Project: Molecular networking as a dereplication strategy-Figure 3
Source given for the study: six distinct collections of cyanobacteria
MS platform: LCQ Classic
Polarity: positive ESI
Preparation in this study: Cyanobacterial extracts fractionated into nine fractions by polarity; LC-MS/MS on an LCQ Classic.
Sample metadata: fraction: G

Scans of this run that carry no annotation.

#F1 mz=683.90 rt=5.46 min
428.74 100%
358.47 67%
381.47 34%
354.94 9%
342.27 9%
307.63 6%
325.04 5%
298.49 4%

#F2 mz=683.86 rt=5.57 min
428.75 100%
358.45 41%
381.38 40%
354.65 15%
446.38 8%
284.05 6%
321.12 5%
325.09 4%
268.87 4%

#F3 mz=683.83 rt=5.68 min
428.74 100%
358.50 71%
381.47 51%
354.86 29%
365.45 11%
309.27 8%
444.82 6%
268.73 5%
266.86 5%

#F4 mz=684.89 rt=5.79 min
428.79 100%
358.44 61%
381.32 50%
429.82 24%
354.77 13%
359.62 9%
382.38 7%
325.49 6%
342.26 4%

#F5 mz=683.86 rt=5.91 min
428.74 100%
358.55 59%
381.47 28%
354.88 18%
365.23 6%
357.87 6%
269.01 5%
284.50 5%
324.96 4%

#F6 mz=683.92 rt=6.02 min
428.72 100%
358.46 54%
381.44 32%
354.74 8%
321.57 4%

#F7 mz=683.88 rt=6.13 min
428.77 100%
358.44 42%
381.49 39%
354.68 11%
365.40 8%
284.67 6%
324.99 5%
357.74 5%
342.20 5%
298.77 4%
488.68 4%

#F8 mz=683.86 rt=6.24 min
428.77 100%
381.36 51%
358.49 50%
354.77 16%
342.60 11%
284.36 5%
307.65 5%
365.32 4%
238.77 4%

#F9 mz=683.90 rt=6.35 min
428.73 100%
358.44 67%
381.47 31%
354.84 13%
294.87 5%
364.85 5%
268.89 4%
284.58 4%

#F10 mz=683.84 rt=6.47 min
428.75 100%
358.44 63%
381.38 43%
354.88 20%
364.95 6%
399.14 6%
562.54 5%

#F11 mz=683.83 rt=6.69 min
428.70 100%
358.52 43%
381.35 38%
354.89 12%

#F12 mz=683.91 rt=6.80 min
428.76 100%
358.47 32%
381.44 24%
354.83 12%
357.68 5%
